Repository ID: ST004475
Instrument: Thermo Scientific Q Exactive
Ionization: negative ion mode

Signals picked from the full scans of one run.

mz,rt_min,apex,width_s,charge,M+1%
142.925,1.06,1.5e5,5,-,-
162.934,1.06,5.4e4,4,-,-
134.895,1.07,4.8e4,4,-,-
161.936,1.08,2.0e5,6,-,-
806.216,1.08,1.4e5,5,1,52
734.143,1.08,9.1e4,5,1,53
204.942,1.08,5.8e4,4,-,-
202.029,1.08,3.4e4,4,-,-
141.928,1.08,3.3e4,2,-,-
664.065,1.09,2.7e5,5,1,36
143.916,1.09,2.0e5,5,-,-
803.071,1.09,1.1e5,5,1,44
114.934,1.11,1.3e5,8,-,-
598.130,1.12,3.2e5,2,-,-
117.929,1.12,2.6e5,9,-,-
672.150,1.12,2.3e5,3,1,52
671.107,1.12,2.2e5,5,-,-
417.073,1.12,1.9e5,7,-,-
524.111,1.12,1.6e5,3,-,-
746.168,1.12,1.6e5,2,-,-
735.119,1.12,1.2e5,3,-,-
343.170,1.13,3.1e5,7,-,-
445.354,1.13,3.1e5,7,1,40
655.421,1.13,2.5e5,7,1,30
443.247,1.13,2.5e5,8,-,-
865.501,1.13,2.1e5,3,1,41
722.598,1.13,1.6e5,5,-,-
441.303,1.13,9.4e4,3,-,-
430.390,1.13,6.1e4,7,-,-
351.166,1.13,5.7e4,5,-,-
607.095,1.14,3.2e5,4,-,-
483.222,1.14,1.5e5,4,-,-
713.574,1.14,1.0e5,3,-,-
581.049,1.15,1.6e5,6,-,-
455.319,1.15,1.4e5,7,-,-
463.095,1.15,1.3e5,3,-,-
307.195,1.15,1.2e5,4,-,-
445.084,1.15,1.2e5,5,-,-
426.291,1.15,1.0e5,5,-,-
613.112,1.15,1.0e5,2,-,-
100.737,1.15,7.9e4,3,-,-
455.191,1.16,2.8e5,4,-,-
74.990,1.16,2.5e5,6,-,-
205.160,1.16,2.3e5,7,-,-
507.085,1.16,2.3e5,6,-,-
543.082,1.16,2.1e5,5,-,-
479.070,1.16,2.1e5,3,-,-
456.182,1.16,2.1e5,5,-,-
421.300,1.16,2.0e5,6,-,-
357.014,1.16,1.9e5,6,-,-
337.205,1.16,1.8e5,3,-,-
353.200,1.16,1.8e5,4,-,-
451.306,1.16,1.8e5,7,-,-
413.291,1.16,1.6e5,6,-,-
180.034,1.16,1.5e5,5,-,-
443.318,1.16,1.5e5,7,-,-
484.305,1.16,1.3e5,3,-,-
433.140,1.16,1.3e5,5,-,-
373.187,1.16,1.2e5,3,-,-
523.062,1.16,1.2e5,3,-,-
493.085,1.16,1.1e5,2,-,-
725.601,1.16,9.6e4,5,-,-
507.030,1.17,3.2e5,5,-,-
389.076,1.17,2.2e5,5,-,-
431.032,1.17,2.0e5,6,-,-
404.302,1.17,1.5e5,4,-,-
279.162,1.17,1.5e5,7,-,-
449.043,1.17,1.5e5,6,-,-
226.025,1.17,1.4e5,6,-,-
685.543,1.17,1.4e5,6,-,-
505.051,1.17,1.3e5,3,-,-
653.301,1.17,1.3e5,4,-,-
436.291,1.17,1.2e5,3,-,-
226.007,1.17,1.1e5,8,-,-
418.597,1.17,1.1e5,5,-,-
433.012,1.18,3.4e5,5,-,-
864.575,1.18,3.2e5,5,1,69
413.272,1.18,2.6e5,6,-,-
395.244,1.18,2.0e5,7,-,-
167.020,1.18,1.7e5,16,-,-
868.606,1.18,1.5e5,4,-,-
867.594,1.18,9.8e4,3,-,-
317.072,1.18,8.1e4,3,-,-
390.046,1.19,3.4e5,6,-,-
466.302,1.19,2.5e5,5,-,-
375.025,1.19,2.5e5,5,-,-
461.312,1.19,1.5e5,3,-,-
365.342,1.19,1.5e5,3,-,-
339.327,1.19,1.5e5,5,-,-
352.213,1.19,1.4e5,6,-,-
362.191,1.19,1.3e5,2,-,-
437.290,1.19,1.1e5,3,-,-
321.174,1.20,3.4e5,4,-,-
221.155,1.20,2.7e5,10,-,-
319.231,1.20,2.7e5,3,-,-
372.065,1.20,2.3e5,5,-,-
415.288,1.20,2.2e5,6,-,-
405.286,1.20,2.2e5,5,-,-
361.045,1.20,1.5e5,5,-,-
435.046,1.20,1.2e5,4,-,-
